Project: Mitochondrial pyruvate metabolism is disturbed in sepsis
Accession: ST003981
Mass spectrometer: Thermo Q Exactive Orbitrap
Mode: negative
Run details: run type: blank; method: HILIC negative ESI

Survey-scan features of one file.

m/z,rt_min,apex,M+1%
407.309,31.82,3.0e5,-
116.928,31.83,9.2e6,-
99.926,31.83,5.0e6,-
132.923,31.83,4.8e6,-
131.944,31.83,3.1e6,10
113.926,31.83,2.4e6,-
101.934,31.83,2.1e6,-
110.976,31.83,1.6e6,-
301.237,31.83,1.6e6,-
239.059,31.83,1.4e6,-
85.029,31.83,1.0e6,-
132.943,31.83,9.0e5,-
417.284,31.83,6.9e5,-
114.934,31.83,6.2e5,-
215.032,31.83,6.1e5,-
394.262,31.83,6.0e5,-
288.229,31.83,5.9e5,-
893.654,31.83,5.2e5,56
184.007,31.83,3.8e5,-
293.205,31.83,3.4e5,-
255.788,31.83,3.3e5,-
367.242,31.84,3.9e6,-
255.243,31.84,1.1e6,-
256.228,31.84,1.0e6,-
780.572,31.84,4.9e5,-
435.295,31.84,4.7e5,-
382.262,31.84,3.9e5,-
528.438,31.84,3.4e5,-
254.680,31.84,3.2e5,-
398.290,31.84,3.2e5,-
601.523,31.85,5.6e6,45
255.249,31.85,5.4e5,-
255.247,31.85,4.7e5,-
255.214,31.85,4.3e5,-
654.587,31.85,3.4e5,-
255.254,31.85,3.2e5,-
255.241,31.86,2.5e6,28
255.339,31.86,5.0e5,-
589.504,31.86,4.6e5,-
554.491,31.86,3.2e5,-
649.588,31.86,3.1e5,-
559.308,31.87,8.5e5,30
255.245,31.87,6.3e5,-
530.373,31.87,6.1e5,-
258.242,31.87,5.6e5,-
117.925,31.87,4.7e5,-
255.273,31.87,4.2e5,-
1015.807,31.87,4.0e5,-
255.217,31.88,7.5e5,-
255.221,31.89,1.4e6,-
256.229,31.89,1.0e6,-
291.208,31.89,7.5e5,-
440.348,31.89,5.5e5,-
255.209,31.89,4.1e5,-
369.239,31.90,1.6e6,17
256.230,31.90,9.0e5,-
223.028,31.90,4.3e5,-
255.251,31.90,3.7e5,-
200.093,31.90,3.2e5,-
212.070,31.91,5.9e5,-
115.919,31.91,3.3e5,-
534.458,31.92,6.5e5,-
584.355,31.92,6.4e5,-
673.509,31.92,3.3e5,-
554.418,31.92,3.1e5,-
455.421,31.93,1.5e6,29
439.283,31.93,3.5e5,-
341.279,31.93,3.0e5,-
99.009,31.94,8.2e5,-
447.335,31.94,4.2e5,-
511.448,31.94,3.0e5,-
434.326,31.94,3.0e5,-
116.921,31.95,5.7e6,-
381.258,31.95,1.8e6,-
486.391,31.95,8.1e5,-
383.255,31.95,6.4e5,-
131.952,31.95,3.2e5,-
255.227,31.95,3.2e6,-
429.324,31.95,3.5e5,-
108.996,31.96,2.7e6,-
368.246,31.96,8.8e5,-
212.070,31.96,6.2e5,-
672.506,31.96,5.3e5,-
238.144,31.96,3.1e5,-
425.337,31.97,2.4e6,23
583.353,31.98,1.7e6,-
558.420,31.98,7.2e5,-
509.432,31.98,3.3e5,-
495.452,31.98,3.0e5,-
439.317,31.99,1.8e6,27
346.284,31.99,1.3e6,-
568.506,31.99,8.9e5,33
393.293,31.99,8.8e5,-
328.284,31.99,5.9e5,-
572.436,31.99,3.4e5,-
161.045,32.00,1.1e7,-
326.268,32.00,1.5e6,23
128.950,32.00,1.4e6,-
117.919,32.00,1.4e6,-
100.926,32.00,5.4e5,-
